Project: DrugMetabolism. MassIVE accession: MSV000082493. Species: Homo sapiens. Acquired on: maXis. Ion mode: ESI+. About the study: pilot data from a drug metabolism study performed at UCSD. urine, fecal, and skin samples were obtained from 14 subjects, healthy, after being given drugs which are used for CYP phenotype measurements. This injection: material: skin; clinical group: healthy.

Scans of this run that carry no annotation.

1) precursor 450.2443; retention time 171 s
89.0543[3]
133.0813[1]
144.0731[1]
166.0858[2]
174.0733[1]
175.0922[1]
177.1095[2]
181.0433[1]
188.1014[2]
210.1146[2]
221.1431[1]
225.1023[1]
232.1309[1]
233.0787[1]
254.1415[1]
263.1375[1]
297.1856[1]
366.1549[1]
379.1155[1]
439.2563[2]
447.2374[5]
447.7437[4]
448.1541[1]
448.2293[3]
448.7343[1]
450.2438[100]

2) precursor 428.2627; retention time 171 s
80.0482[22]
87.0385[19]
89.0540[88]
102.0611[23]
111.0382[4]
117.0877[6]
124.0769[18]
131.0681[4]
133.0819[100]
134.0886[7]
146.0921[22]
155.0971[42]
168.1074[10]
177.1108[62]
191.0269[5]
191.0555[5]
199.1198[20]
210.1213[7]
221.1376[38]
222.1454[6]
250.2119[5]
263.1535[4]
265.1649[11]
267.1639[7]
293.1610[5]
302.1186[6]
327.2057[5]
353.1744[5]
375.1486[5]
376.0740[4]
421.7498[5]
425.2241[5]
425.2589[5]
425.7238[11]
426.2204[10]
426.2621[8]

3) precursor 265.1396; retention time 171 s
99.0382[5]
99.0783[3]
115.0352[3]
121.0979[5]
134.0995[3]
135.0797[2]
139.1183[4]
141.0907[5]
149.0567[3]
149.1026[2]
160.1165[3]
167.1048[2]
172.9942[2]
173.0887[2]
181.0833[4]
183.1030[3]
185.1346[3]
191.1004[4]
195.0458[3]
204.0474[2]
206.0778[3]
207.1373[4]
209.1164[14]
214.9938[3]
215.0981[3]
218.1506[2]
223.0520[2]
231.0867[2]
231.1358[2]
242.0221[2]
247.0921[2]
247.9927[2]
249.0113[2]
249.1441[12]
263.2141[2]
265.1385[100]

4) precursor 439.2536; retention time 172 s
87.0383[9]
89.0557[100]
102.0614[9]
133.0814[51]
144.0723[86]
151.0769[10]
155.0943[11]
159.1160[10]
166.0878[81]
167.0926[14]
177.1071[41]
181.0501[20]
188.0995[50]
189.1106[15]
198.0266[11]
199.0947[8]
210.1183[36]
221.1375[42]
232.1265[22]
254.1424[14]
263.1281[12]
265.1128[13]
265.1505[24]
267.1716[8]
283.1751[12]
291.1095[8]
300.1190[9]
362.2139[11]
376.0226[9]
405.9450[11]
422.2252[10]
430.1621[10]
437.1644[9]
437.2097[41]

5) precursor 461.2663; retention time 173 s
89.0543[100]
107.0659[8]
131.0672[15]
133.0813[91]
134.0777[9]
144.0722[89]
166.0866[60]
167.0832[7]
168.1011[7]
177.1082[38]
178.1134[9]
188.1035[67]
199.1251[24]
210.1178[22]
221.1383[26]
232.1314[23]
233.1289[7]
239.1352[14]
243.1517[7]
249.1158[8]
254.1382[15]
297.0677[9]
309.1872[10]
321.1494[8]
387.2457[7]
415.1646[7]
439.2812[6]
450.2737[6]
461.2652[16]

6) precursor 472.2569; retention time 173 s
89.0537[4]
133.0813[7]
144.0790[4]
166.0864[2]
175.0966[1]
177.1149[1]
188.1006[2]
199.0681[1]
210.1147[2]
211.0720[1]
218.0983[1]
221.1342[2]
223.0714[2]
232.1373[2]
234.0852[1]
241.0854[1]
261.1238[2]
265.1358[3]
269.0468[1]
279.1396[7]
297.1480[5]
307.1422[1]
320.1905[1]
344.6659[1]
349.1870[1]
417.2359[1]
448.0948[1]
461.2660[3]
461.7634[1]
469.1898[1]
469.2481[10]
469.7498[5]
469.8519[1]
470.2423[2]
472.2579[100]

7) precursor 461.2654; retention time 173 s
89.0535[64]
100.1071[14]
133.0822[64]
144.0737[55]
145.0712[8]
155.0958[32]
165.0833[14]
165.1008[9]
166.0866[100]
177.1137[16]
188.1018[17]
210.0244[8]
210.1140[35]
221.1380[18]
230.0613[9]
232.1196[17]
233.0684[10]
235.0941[12]
254.1410[15]
265.1645[9]
269.0575[10]
272.1805[8]
276.1483[18]
288.1379[10]
341.0594[9]
374.1285[10]
383.6649[9]
385.2018[11]
450.2805[9]
458.2565[15]
459.1869[10]
459.2449[18]
459.2992[9]
459.7626[10]
461.2625[24]

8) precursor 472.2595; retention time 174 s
80.0480[8]
87.0371[11]
89.0535[65]
102.0618[10]
111.0681[8]
124.0753[28]
133.0816[64]
134.0897[6]
144.0717[5]
146.0909[16]
155.0960[26]
164.1054[4]
166.0854[5]
168.1043[8]
177.1095[57]
188.1002[7]
199.1216[11]
209.0824[4]
221.1386[23]
232.1065[3]
233.0814[3]
238.0999[3]
254.1370[4]
259.0683[3]
261.1003[4]
265.1639[8]
283.1720[4]
297.1560[4]
315.1587[3]
323.1510[3]
461.2639[6]
469.2479[11]
469.7498[5]
470.1984[4]
470.2606[5]
472.2549[100]

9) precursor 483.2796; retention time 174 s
89.0542[100]
117.0865[16]
131.0678[9]
133.0821[77]
134.0882[8]
142.0880[9]
144.0732[62]
166.0877[75]
168.1031[10]
175.0906[8]
177.1098[46]
178.1138[9]
188.1015[78]
199.1248[9]
209.1143[9]
210.1131[32]
219.0943[7]
221.1380[27]
232.1277[25]
243.1517[20]
254.1435[16]
276.1542[14]
277.1613[8]
353.2157[9]
365.1638[7]
388.1763[8]
407.2453[10]
463.2360[7]
472.2920[9]
480.2397[12]
480.3351[7]
480.7389[11]
481.2202[19]
481.2582[23]

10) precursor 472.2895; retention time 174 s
80.0458[17]
89.0543[77]
102.0624[27]
107.0659[8]
111.0693[27]
121.0987[11]
124.0736[13]
131.0655[9]
133.0826[100]
135.0862[8]
146.0915[39]
155.0969[47]
168.1041[10]
177.1100[35]
188.1033[14]
199.1231[32]
221.1373[32]
223.0781[13]
231.0925[8]
237.0914[10]
239.1553[8]
243.1482[9]
261.1123[18]
263.1306[14]
267.1534[8]
289.1030[10]
297.1520[9]
327.2065[8]
338.6789[9]
379.1159[9]
431.1690[9]
451.2621[10]
467.2345[9]
469.2468[17]
470.2152[13]
470.2649[25]

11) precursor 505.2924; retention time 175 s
87.0383[9]
89.0538[73]
102.0625[6]
133.0818[100]
134.0873[7]
144.0745[61]
155.0958[17]
166.0880[86]
175.0977[7]
177.1088[65]
188.1019[57]
189.1047[9]
199.1240[19]
210.1159[51]
219.1205[6]
221.1363[24]
232.1284[28]
233.0782[11]
254.1445[15]
265.1677[13]
276.1544[8]
283.1750[10]
291.1189[6]
293.1313[7]
293.1785[6]
295.0490[9]
295.1501[8]
297.1659[7]
309.1845[7]
481.2636[7]
494.8002[6]
502.2564[9]
502.7549[9]
503.2694[13]
503.6009[6]
505.2905[26]

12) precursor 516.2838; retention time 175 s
87.0405[1]
89.0544[2]
133.0819[4]
144.0743[4]
151.0615[1]
166.0894[3]
177.1090[1]
178.1111[1]
188.1011[4]
210.1132[4]
221.1357[1]
232.1312[3]
247.1427[1]
254.1408[2]
283.0294[1]
283.1760[1]
298.1521[1]
302.9868[1]
303.1214[1]
305.1401[2]
307.1492[2]
308.1513[1]
309.1707[1]
320.1936[1]
434.9936[1]
474.9035[1]
505.2970[3]
505.7929[3]
513.2722[10]
513.7886[7]
514.2704[2]
516.2820[100]

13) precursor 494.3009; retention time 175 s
80.0484[23]
87.0396[15]
89.0533[76]
102.0620[19]
111.0662[7]
113.0590[7]
124.0790[14]
131.0683[6]
133.0560[6]
133.0832[100]
134.0880[13]
144.0757[6]
146.0922[23]
155.0930[18]
159.0984[7]
177.1091[50]
186.1192[6]
199.1261[24]
221.1409[13]
233.0748[19]
249.0441[6]
267.0505[32]
281.1018[7]
281.1331[16]
283.0813[9]
283.1467[17]
285.0647[19]
301.0920[19]
303.0305[24]
305.0244[8]
383.1633[8]
459.1284[13]
460.1384[6]
491.2243[8]
491.2623[22]
492.1679[7]

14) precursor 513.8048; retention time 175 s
87.0383[12]
117.0875[16]
133.0830[39]
144.0741[31]
155.0953[26]
166.0949[15]
177.1059[22]
188.0991[29]
210.1147[34]
230.0691[19]
233.0757[100]
265.0188[23]
276.1518[21]
283.0248[53]
300.9947[32]
302.9861[12]
303.1244[17]
303.1509[12]
305.1024[14]
305.1323[47]
305.1734[12]
306.1052[20]
306.1407[12]
307.1507[65]
333.1964[13]
347.1056[14]
387.1216[14]
407.6689[11]
498.1798[11]
505.2956[75]
505.7977[27]
506.3022[12]
511.2408[14]
511.2812[34]
511.3261[18]
512.2507[16]

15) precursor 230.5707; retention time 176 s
105.0286[100]
106.0325[9]
145.0128[8]
149.0563[23]
150.0598[16]
160.9883[10]
163.0250[13]
178.9992[18]
181.0330[6]
197.0107[32]
207.0517[19]
215.0208[34]
225.0628[7]

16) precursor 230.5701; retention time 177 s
105.0288[100]
106.0316[11]
145.0138[10]
149.0554[22]
150.0589[12]
160.9882[12]
163.0242[17]
178.9994[25]
181.0350[6]
197.0105[30]
207.0529[19]
215.0222[28]
225.0627[15]

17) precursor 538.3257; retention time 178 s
80.0479[12]
89.0549[57]
102.0631[9]
113.0578[6]
123.0366[7]
124.0782[9]
131.0622[8]
133.0831[100]
134.0818[9]
152.1114[6]
155.0961[23]
155.1864[6]
163.0336[6]
168.1035[12]
177.1096[66]
199.1225[21]
200.1255[10]
221.1354[31]
230.0683[14]
233.0756[13]
243.1527[8]
267.0526[7]
285.0742[28]
293.1258[9]
331.1649[8]
337.1043[10]
357.1888[8]
385.1870[8]
437.1225[13]
438.1189[8]
503.3145[6]
527.3066[11]
535.2853[13]
535.7856[16]
536.2299[8]
536.3202[8]

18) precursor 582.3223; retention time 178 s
87.0384[1]
89.0533[3]
133.0799[2]
144.0734[4]
163.0327[1]
166.0900[3]
177.1106[4]
178.1235[1]
181.0420[2]
188.1019[5]
210.1136[3]
232.1290[1]
237.1123[1]
254.1462[2]
265.1439[1]
267.1563[1]
276.1531[1]
287.1765[1]
298.1652[1]
323.1543[1]
337.1017[2]
369.1705[1]
421.1584[1]
439.1646[1]
551.3904[1]
565.3152[1]
571.3328[3]
571.8348[2]
579.3134[8]
579.8420[6]
580.3237[5]
580.3404[5]
582.3219[100]

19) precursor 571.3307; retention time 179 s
89.0545[72]
124.0748[7]
133.0819[100]
144.0721[31]
155.0963[11]
166.0870[38]
167.0852[7]
177.1104[28]
181.0482[9]
184.0730[10]
188.1025[43]
197.1078[9]
207.1396[6]
209.1498[7]
210.1154[74]
221.1348[21]
232.1293[55]
233.0738[15]
254.1402[38]
276.1588[16]
283.1738[7]
298.1812[7]
303.1371[8]
337.1036[8]
361.1620[13]
365.1368[61]
550.3146[8]
567.7932[7]
568.3150[13]
568.8082[7]
569.1825[7]
569.3243[22]
571.3304[29]

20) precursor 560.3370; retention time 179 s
89.0540[64]
102.0620[24]
111.0690[11]
124.0758[7]
133.0576[9]
133.0816[100]
144.0747[10]
146.0888[11]
155.0980[36]
175.0947[8]
177.1104[88]
188.0959[8]
199.1234[26]
210.1218[9]
221.1360[47]
233.0762[11]
243.1475[26]
265.1583[15]
277.1223[9]
283.1723[8]
327.1968[9]
337.1042[26]
338.1084[11]
349.1604[14]
349.1942[13]
351.1798[29]
351.2048[18]
352.1813[11]
354.2243[8]
549.3168[13]
549.8317[8]
557.2605[19]
557.3047[10]
557.8265[14]
558.2863[15]
558.3376[12]

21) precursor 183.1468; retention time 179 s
156.1343[100]
165.0936[4]
183.1470[64]

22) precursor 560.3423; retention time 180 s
80.0467[11]
87.0363[16]
89.0550[23]
102.0636[15]
124.0779[21]
133.0823[76]
146.0924[10]
153.0501[14]
155.0956[53]
177.1102[62]
183.0624[15]
199.1263[15]
221.1378[24]
233.0771[20]
235.0874[11]
236.1111[9]
243.1442[18]
247.0560[15]
275.1267[12]
279.1229[11]
335.2006[9]
337.1048[100]
338.1112[21]
347.1161[11]
349.1615[18]
349.2126[14]
350.2040[15]
351.1778[43]
351.2104[23]
371.2244[10]
408.2111[9]
507.8148[11]
557.2499[9]
557.2937[11]
558.2647[17]
558.3163[17]

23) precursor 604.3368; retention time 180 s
87.0354[1]
89.0539[7]
133.0815[11]
139.0720[1]
144.0735[3]
146.0947[1]
155.0962[2]
166.0854[1]
177.1065[7]
183.0631[2]
199.1194[2]
210.1133[1]
211.1270[1]
221.1366[4]
243.1517[2]
261.1074[1]
263.1362[1]
265.1634[2]
276.1576[1]
293.1680[1]
297.9010[1]
337.1040[3]
347.1530[1]
351.1753[3]
365.1367[2]
387.1497[1]
393.1976[1]
401.2068[2]
446.2383[1]
571.3311[2]
593.3409[5]
593.8491[5]
601.3355[6]
601.8546[12]
602.3611[11]
604.3361[100]

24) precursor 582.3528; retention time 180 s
80.0493[8]
89.0534[60]
103.0341[7]
124.0760[33]
131.0653[12]
133.0821[100]
134.0863[18]
146.0951[9]
155.0979[27]
169.0819[9]
177.1094[76]
191.0726[11]
199.1252[30]
221.1365[51]
225.1286[8]
263.1161[8]
265.1617[8]
267.1524[20]
271.1159[10]
287.6845[8]
296.1840[13]
301.0280[9]
305.1412[8]
309.1648[9]
324.1470[10]
325.1602[10]
329.0935[7]
337.1043[27]
423.2163[9]
426.0161[7]
558.0151[8]
579.3090[23]
579.3645[10]
579.8389[12]
580.3110[13]
580.3541[23]

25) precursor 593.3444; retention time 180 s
89.0536[34]
117.0874[10]
133.0823[100]
144.0748[31]
166.0854[38]
177.1116[32]
181.0513[9]
188.1012[38]
199.1241[10]
210.1158[49]
219.1221[11]
221.1378[18]
232.1291[40]
254.1412[64]
276.1567[20]
277.0999[18]
279.1220[9]
281.1700[11]
283.1719[16]
305.1319[10]
335.1802[13]
337.1034[13]
351.1909[11]
353.2106[11]
365.1383[23]
366.1379[12]
421.1468[11]
485.2932[9]
519.2856[10]
589.8112[11]
590.3107[15]
590.8102[13]
591.2056[13]
591.2795[13]
591.3319[16]
591.6622[15]

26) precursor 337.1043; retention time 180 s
146.1073[1]
181.0414[1]
219.1440[1]
224.1290[1]
231.0885[1]
249.1458[1]
291.0728[1]
301.0612[1]
318.1782[1]
319.1892[1]
333.4047[1]
335.1821[24]
337.1041[100]

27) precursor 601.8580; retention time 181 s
87.0380[13]
89.0537[52]
91.0489[6]
102.0637[9]
124.0740[8]
133.0824[100]
134.0845[11]
146.0925[13]
155.0975[40]
166.0870[11]
168.1028[15]
175.0915[9]
177.1089[67]
181.0539[8]
188.0981[8]
195.0887[8]
199.1238[16]
210.1154[13]
221.1350[21]
243.1495[39]
265.1656[8]
289.1385[10]
309.1871[8]
337.1041[14]
337.6974[7]
353.2217[6]
359.1155[6]
365.1916[8]
375.1155[6]
379.1717[7]
389.1833[6]
391.2063[6]
593.3482[11]
593.8715[11]
594.3474[8]
601.8580[25]

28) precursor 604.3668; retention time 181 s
80.0483[7]
89.0544[49]
124.0772[15]
133.0821[100]
155.0963[29]
166.0884[7]
177.1089[49]
181.0418[7]
199.1244[15]
210.1115[10]
221.1354[15]
243.1491[21]
277.1072[45]
283.1823[7]
287.1780[15]
289.1016[14]
289.1693[8]
315.0858[9]
321.1646[7]
331.1552[7]
337.1055[28]
347.1094[7]
351.1738[17]
351.2137[7]
354.2230[7]
363.1623[10]
397.2473[7]
441.2676[12]
468.0711[7]
473.2052[9]
584.1992[9]
601.2938[14]
601.3237[14]
601.8263[11]
602.3270[19]
602.8575[12]

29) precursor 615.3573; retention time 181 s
87.0390[29]
89.0537[48]
131.0673[25]
133.0813[92]
134.0817[23]
144.0722[43]
149.0509[23]
153.0889[26]
166.0863[98]
177.1124[63]
184.0752[31]
188.1037[100]
209.0844[26]
210.1127[48]
221.1342[30]
232.1299[44]
253.1394[29]
265.1645[25]
267.1513[25]
276.1515[37]
277.1037[72]
283.1728[31]
284.1696[30]
287.1672[29]
305.0954[27]
305.1359[35]
337.1032[25]
349.1893[32]
387.1483[34]
417.1627[41]
437.2295[33]
612.3326[42]
612.8181[29]
613.2293[45]
613.3365[37]
615.3608[49]

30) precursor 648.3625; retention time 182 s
87.0391[2]
89.0543[3]
133.0841[4]
144.0745[3]
166.0854[5]
177.1098[2]
211.0953[2]
267.0819[2]
277.0937[3]
305.1312[3]
333.1623[2]
335.1789[4]
337.1050[48]
338.1067[6]
349.1609[2]
349.1988[2]
365.1932[3]
443.1938[6]
446.2323[2]
556.1675[2]
637.3659[5]
637.8729[5]
644.7631[2]
645.3530[5]
645.8785[12]
646.3792[7]
648.3608[100]

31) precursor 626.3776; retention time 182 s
89.0546[9]
131.0673[4]
133.0813[17]
155.0968[5]
177.1107[11]
221.1361[6]
541.0078[5]
542.0026[5]
622.0317[7]
623.0305[100]
624.0331[33]

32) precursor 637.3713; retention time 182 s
89.0536[83]
117.0892[10]
133.0812[100]
134.0835[12]
144.0750[12]
146.0907[12]
166.0913[11]
177.1103[52]
178.1142[10]
184.0974[12]
188.1005[31]
199.1190[19]
209.1191[13]
210.1112[14]
221.1328[13]
232.1280[10]
241.1366[14]
243.1547[12]
254.1413[23]
276.1562[18]
277.0986[19]
318.2097[8]
325.1568[9]
336.1745[8]
337.1110[16]
338.1072[12]
351.2158[15]
353.2110[11]
427.1251[9]
514.7626[10]
595.3428[11]
633.8264[13]
633.8642[18]
634.3351[43]
635.3054[14]
637.3677[37]

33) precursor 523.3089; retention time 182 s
89.0559[2]
133.0775[3]
140.0266[2]
152.0566[2]
181.0605[2]
203.1472[2]
237.1428[2]
261.1099[4]
261.1572[2]
265.1859[2]
267.1645[2]
287.1482[2]
303.1383[2]
311.1122[2]
312.1475[2]
315.6710[2]
317.1133[4]
319.1438[3]
325.1221[2]
325.1593[2]
331.6694[2]
337.0770[2]
365.1068[2]
372.1726[2]
381.2123[2]
400.1100[3]
449.1934[2]
459.2369[2]
472.3167[2]
482.2947[2]
503.3363[2]
520.1941[2]
520.2693[2]
520.3541[2]
521.2742[11]
523.3108[100]

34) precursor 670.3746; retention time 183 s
89.0532[2]
133.0815[2]
167.1048[2]
177.1091[4]
181.0494[2]
188.0980[2]
210.1144[2]
263.1677[2]
298.1668[2]
345.1409[2]
346.2539[3]
353.1462[3]
353.2116[4]
355.1643[2]
356.1184[2]
365.1387[2]
419.2222[2]
433.8977[2]
439.2544[2]
465.7708[2]
467.1665[4]
489.1693[2]
495.2557[2]
518.4796[2]
524.3073[2]
526.8008[2]
548.1798[2]
658.8494[2]
659.3749[3]
659.8878[5]
660.3796[2]
667.2939[3]
667.3522[7]
667.8985[12]
668.3954[10]
670.3744[100]

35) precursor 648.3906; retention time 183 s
80.0472[5]
89.0545[15]
133.0816[22]
155.0938[16]
168.1051[8]
177.1089[19]
199.1236[7]
221.1380[5]
243.1515[8]
265.1616[6]
307.1509[6]
337.1043[100]
338.1067[16]
637.3728[5]
645.2788[5]
645.8923[6]
646.3813[6]

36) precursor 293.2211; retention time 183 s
84.0393[3]
105.0277[2]
106.0312[2]
115.0463[2]
123.0417[3]
123.0750[2]
125.0900[3]
127.0688[2]
135.0421[2]
147.0808[2]
149.0569[5]
154.9383[2]
157.0893[2]
161.0909[2]
165.1273[2]
166.1384[4]
173.0921[2]
181.0859[2]
186.0844[2]
191.1141[2]
193.1316[17]
201.1149[3]
203.0941[2]
209.0738[2]
211.0130[2]
211.0919[5]
211.1432[16]
212.1441[2]
215.1403[2]
224.1539[2]
275.2005[2]
277.0957[3]
278.1788[2]
283.1452[3]
291.1505[4]
293.2215[100]

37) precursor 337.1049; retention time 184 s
115.0676[1]
147.0379[1]
151.0612[1]
151.1018[1]
153.0932[1]
154.0941[1]
159.0644[1]
161.0544[1]
166.0730[1]
191.0920[1]
203.1192[1]
204.1330[1]
212.0162[1]
217.1225[1]
219.1406[1]
222.1232[1]
225.0949[1]
226.1151[1]
227.1047[1]
230.0665[1]
239.1678[1]
241.0592[1]
246.1447[1]
255.1059[1]
264.1284[1]
264.8011[1]
268.0941[1]
278.0929[1]
293.1346[1]
295.0945[1]
317.1333[1]
322.1620[1]
330.6578[1]
335.1495[2]
335.1814[10]
337.1050[100]

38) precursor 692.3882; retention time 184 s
81.0235[5]
89.0547[8]
133.0853[6]
141.0941[4]
177.1093[11]
187.1095[3]
188.1027[5]
199.1211[6]
210.1145[4]
221.1393[4]
240.1024[4]
281.1629[4]
309.1880[4]
318.2078[3]
326.1979[3]
337.1000[6]
351.2144[10]
359.2180[4]
365.1404[5]
365.1931[6]
367.1812[3]
377.1638[3]
378.7321[3]
379.1746[4]
441.2523[5]
497.0463[3]
498.0885[4]
607.2473[4]
615.2874[4]
681.8968[6]
689.3655[9]
689.9129[6]
690.2480[4]
690.3258[6]
690.4042[7]
692.3888[100]

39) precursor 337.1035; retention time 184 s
83.0814[1]
93.0664[1]
97.0619[1]
141.0848[1]
230.1188[1]
255.1668[1]
275.2007[1]
301.1095[1]
321.1756[1]
335.1509[2]
335.1844[11]
337.1049[100]

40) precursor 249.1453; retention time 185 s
123.0708[4]
134.0904[5]
148.0135[5]
171.1012[5]
172.0622[6]
173.0984[4]
181.0788[6]
185.0928[5]
191.1031[5]
197.0122[5]
201.1238[4]
201.1486[4]
217.0916[6]
221.1595[4]
230.0792[3]
232.1470[5]
233.1837[3]
237.1056[7]
241.0477[3]
246.0636[4]
249.1457[100]
